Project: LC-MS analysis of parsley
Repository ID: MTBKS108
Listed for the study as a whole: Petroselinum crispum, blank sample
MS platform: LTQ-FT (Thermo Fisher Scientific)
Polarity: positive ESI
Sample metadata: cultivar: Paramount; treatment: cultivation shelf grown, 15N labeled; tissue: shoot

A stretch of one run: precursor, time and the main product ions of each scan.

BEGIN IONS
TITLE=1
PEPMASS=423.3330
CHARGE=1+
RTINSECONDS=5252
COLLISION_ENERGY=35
173.034 100
405.405 54
230.963 24
233.110 12
175.016 10
251.108 8
285.154 7
347.107 6
289.032 6
387.360 5
413.986 5
353.369 4
158.832 4
249.218 3
415.093 3
223.166 3
379.396 3
319.233 3
363.069 3
325.225 3
309.115 3
209.030 3
221.951 3
310.384 3
327.008 2
393.348 2
377.271 2
272.711 2
END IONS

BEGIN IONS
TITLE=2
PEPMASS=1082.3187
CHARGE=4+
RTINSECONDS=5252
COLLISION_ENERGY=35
1304.000 100
1304.699 69
851.808 65
1246.792 51
1312.776 47
1245.921 45
917.473 44
1044.750 35
1015.463 35
916.553 31
870.115 26
918.100 23
1550.867 22
1194.737 21
786.487 21
1435.131 21
841.531 18
968.481 17
1303.288 17
657.416 16
415.288 16
1428.245 16
1045.746 15
975.629 15
1328.735 15
734.400 14
419.387 14
1334.037 14
END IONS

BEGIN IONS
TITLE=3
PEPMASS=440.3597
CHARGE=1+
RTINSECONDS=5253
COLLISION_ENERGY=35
423.161 100
384.144 21
391.702 3
424.134 3
249.245 2
313.915 2
269.844 2
END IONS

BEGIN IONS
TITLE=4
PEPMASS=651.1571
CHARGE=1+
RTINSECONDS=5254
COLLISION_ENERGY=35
271.138 100
519.173 68
565.064 7
433.151 6
475.232 3
633.528 3
END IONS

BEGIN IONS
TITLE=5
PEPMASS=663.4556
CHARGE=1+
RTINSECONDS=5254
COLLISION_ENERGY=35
608.440 100
607.361 96
551.367 44
552.372 37
495.388 3
496.473 3
END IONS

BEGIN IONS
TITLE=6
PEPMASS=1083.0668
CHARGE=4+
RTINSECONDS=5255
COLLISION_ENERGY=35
917.694 100
1247.940 91
1304.791 66
1247.082 46
916.762 29
851.539 22
415.313 20
1305.696 20
1271.759 19
1334.091 18
1271.088 13
852.401 12
1383.616 8
860.274 8
1377.667 8
1313.341 8
1260.780 6
515.319 6
1238.172 6
811.509 6
908.120 5
1016.655 5
785.975 5
1334.974 5
1979.221 4
1296.162 4
1340.482 4
1459.565 4
END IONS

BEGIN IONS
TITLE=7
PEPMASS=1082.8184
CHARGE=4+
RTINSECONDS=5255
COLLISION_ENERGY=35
1247.480 100
1304.477 54
917.496 30
1305.100 30
916.643 29
1271.332 12
851.679 12
1246.560 9
415.227 8
918.099 8
414.249 6
1040.228 6
1313.483 5
515.380 4
1238.569 4
1236.759 4
1979.198 4
1377.774 4
416.524 3
1551.376 3
1233.867 3
903.143 3
1042.157 3
788.922 3
1248.441 3
1128.877 3
1116.983 3
1057.615 3
END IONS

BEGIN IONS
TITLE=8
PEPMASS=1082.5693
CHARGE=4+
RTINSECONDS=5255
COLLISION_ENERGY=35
1247.366 100
916.502 43
1304.265 32
1246.652 26
852.043 26
1376.690 25
1271.383 25
1303.659 24
1333.367 24
1248.289 22
1334.179 20
1116.742 19
1254.385 17
1295.000 14
1179.496 13
788.940 12
903.728 10
1270.492 10
1180.234 9
546.002 9
837.731 8
1304.890 8
785.411 8
1550.814 8
1506.179 7
980.769 7
1407.344 7
415.361 7
END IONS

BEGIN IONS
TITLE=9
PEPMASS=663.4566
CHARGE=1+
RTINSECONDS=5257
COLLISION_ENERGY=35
608.375 100
607.367 78
552.384 41
551.266 36
495.388 4
496.388 4
END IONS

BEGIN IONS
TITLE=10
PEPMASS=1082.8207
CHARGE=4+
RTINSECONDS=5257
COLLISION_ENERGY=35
1247.459 100
917.159 75
1304.717 75
1246.645 37
918.100 35
1271.522 26
1248.616 23
1333.898 21
1238.493 15
852.283 13
415.417 10
1313.422 9
1040.194 8
515.435 7
1255.091 7
1117.818 7
1428.227 6
1223.628 6
414.343 6
909.151 6
1249.682 6
1906.803 6
1328.325 5
1261.173 5
786.373 5
843.112 5
1162.248 5
1675.623 5
END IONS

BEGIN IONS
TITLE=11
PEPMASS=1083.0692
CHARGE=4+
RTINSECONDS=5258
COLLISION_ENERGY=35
1247.694 100
917.405 84
1304.865 74
1334.370 27
1271.580 26
1246.659 22
918.274 19
415.305 18
851.076 17
659.481 9
852.156 9
1179.689 9
1248.788 8
1238.520 7
515.238 6
1675.835 6
1180.570 6
1313.702 6
1295.931 5
1980.169 5
1455.929 4
832.528 4
786.617 4
909.517 4
1016.621 4
514.430 4
852.890 4
853.543 4
END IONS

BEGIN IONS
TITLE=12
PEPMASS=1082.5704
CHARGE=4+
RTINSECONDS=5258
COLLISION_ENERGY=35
1304.315 100
916.925 97
1247.084 62
1247.876 47
1270.657 44
1333.681 19
415.135 19
1305.184 17
1271.443 17
1334.490 16
1417.608 15
917.851 15
1255.043 15
1239.015 15
1249.201 14
1313.874 14
1222.752 13
1272.758 13
785.252 13
851.962 13
918.502 11
1312.335 10
1703.733 10
1317.939 9
794.433 9
1269.363 9
1029.888 8
1064.861 8
END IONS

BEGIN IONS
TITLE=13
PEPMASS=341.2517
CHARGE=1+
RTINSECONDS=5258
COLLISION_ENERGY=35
323.264 100
247.172 5
305.240 5
135.100 5
121.026 3
245.222 3
173.063 3
299.181 3
142.977 3
187.012 2
156.998 2
END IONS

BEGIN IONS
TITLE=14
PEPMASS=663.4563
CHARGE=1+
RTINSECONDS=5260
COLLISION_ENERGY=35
607.378 100
551.415 44
495.430 4
END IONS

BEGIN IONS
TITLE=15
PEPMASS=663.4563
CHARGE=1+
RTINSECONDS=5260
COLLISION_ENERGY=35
607.404 100
608.374 74
551.365 39
552.379 31
495.351 5
496.438 4
END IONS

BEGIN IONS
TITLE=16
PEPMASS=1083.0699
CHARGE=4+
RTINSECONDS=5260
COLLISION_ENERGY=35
1304.811 100
917.234 96
1248.069 77
1247.161 70
1271.409 40
917.960 26
1377.520 23
851.363 19
415.381 12
908.891 11
852.418 11
918.628 9
515.372 9
1334.633 9
1179.866 9
1272.066 8
786.820 7
1160.113 7
786.018 6
587.450 6
1562.583 6
1704.038 6
1273.084 6
1370.730 6
1260.642 6
1305.776 5
1034.927 5
1227.455 5
END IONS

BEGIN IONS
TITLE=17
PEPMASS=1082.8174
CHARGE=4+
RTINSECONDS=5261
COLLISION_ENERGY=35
1304.660 100
917.120 57
1247.081 51
1247.951 40
1271.222 35
851.531 14
515.353 11
1334.191 9
860.530 9
1377.105 9
794.248 9
918.074 8
916.013 7
1224.392 6
1017.200 6
414.486 6
786.447 5
1043.585 5
1978.754 5
1313.417 5
415.393 5
1383.803 4
1297.878 4
852.390 4
1064.352 4
1405.746 4
1271.986 4
1416.545 4
END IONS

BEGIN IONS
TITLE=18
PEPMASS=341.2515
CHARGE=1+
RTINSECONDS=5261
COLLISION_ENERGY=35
323.275 100
247.293 5
305.315 5
134.956 4
299.215 3
120.944 3
295.268 3
173.070 2
END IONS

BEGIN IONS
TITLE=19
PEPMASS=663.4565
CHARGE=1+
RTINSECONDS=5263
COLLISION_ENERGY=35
607.338 100
551.336 47
495.427 6
END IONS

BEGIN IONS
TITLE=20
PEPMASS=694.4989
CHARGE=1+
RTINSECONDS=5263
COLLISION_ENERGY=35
663.503 100
662.903 8
607.427 6
676.142 2
END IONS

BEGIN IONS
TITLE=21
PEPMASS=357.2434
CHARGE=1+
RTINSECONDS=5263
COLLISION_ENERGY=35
339.313 100
259.157 73
191.065 58
257.159 38
338.403 28
273.215 23
315.013 18
315.872 15
301.312 12
205.148 11
150.991 11
160.979 10
177.105 9
203.086 9
175.129 8
258.287 8
187.128 8
149.137 7
287.244 7
283.133 7
201.037 7
241.175 6
221.218 6
233.124 6
163.072 5
325.366 5
269.094 5
219.228 4
END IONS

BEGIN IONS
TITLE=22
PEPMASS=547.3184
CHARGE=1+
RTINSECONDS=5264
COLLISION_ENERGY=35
405.414 100
529.399 14
319.276 3
449.456 3
387.367 3
337.289 2
381.230 2
END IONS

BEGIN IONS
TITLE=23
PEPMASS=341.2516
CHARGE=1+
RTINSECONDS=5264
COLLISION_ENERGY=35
323.298 100
247.199 6
299.294 5
135.063 4
305.350 3
121.048 3
173.048 3
142.916 3
169.067 2
END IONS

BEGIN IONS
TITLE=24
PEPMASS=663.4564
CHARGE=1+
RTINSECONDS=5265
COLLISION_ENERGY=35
607.359 100
551.312 45
495.405 6
645.270 3
END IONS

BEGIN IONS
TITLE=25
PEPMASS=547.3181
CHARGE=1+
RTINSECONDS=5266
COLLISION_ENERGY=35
405.326 100
529.484 12
319.355 4
503.322 3
449.529 3
337.324 3
351.345 3
528.787 2
289.237 2
387.404 2
406.351 2
END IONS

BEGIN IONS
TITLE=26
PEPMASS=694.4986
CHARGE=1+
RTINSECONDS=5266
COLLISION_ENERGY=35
663.397 100
607.372 7
END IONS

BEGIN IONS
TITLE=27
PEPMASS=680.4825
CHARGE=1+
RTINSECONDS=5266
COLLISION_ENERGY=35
661.693 100
662.550 91
663.646 30
638.775 22
634.439 16
520.136 12
512.291 12
447.298 10
272.305 9
441.028 9
641.381 9
517.598 9
643.344 9
606.305 9
577.666 8
649.183 8
301.266 8
223.231 7
613.751 7
522.580 7
473.548 6
335.116 6
633.363 5
END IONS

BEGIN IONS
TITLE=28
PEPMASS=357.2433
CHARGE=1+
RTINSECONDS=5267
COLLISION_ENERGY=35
259.210 100
339.360 100
191.062 75
257.263 45
273.175 32
205.160 23
241.178 18
149.108 17
315.191 13
301.247 12
177.150 12
258.265 11
332.967 9
175.148 9
161.174 8
207.147 8
315.898 8
283.356 8
151.025 7
287.069 7
187.067 6
201.166 6
219.098 6
203.024 6
229.252 6
233.087 5
336.238 5
275.221 4
END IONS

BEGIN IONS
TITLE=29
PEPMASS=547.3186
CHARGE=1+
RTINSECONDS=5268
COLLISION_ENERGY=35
405.355 100
529.334 13
319.398 4
337.358 3
503.293 3
381.355 2
END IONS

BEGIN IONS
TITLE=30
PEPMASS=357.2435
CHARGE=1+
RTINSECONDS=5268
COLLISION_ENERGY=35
339.390 100
259.229 85
191.097 83
257.269 45
273.213 36
241.253 18
205.130 17
315.082 14
149.076 14
151.060 13
175.069 12
301.223 12
315.700 11
203.116 10
221.176 9
283.261 9
207.132 9
233.080 7
177.070 7
187.115 7
161.064 7
247.141 6
229.267 6
256.258 5
333.232 5
239.105 4
189.037 4
321.313 4
END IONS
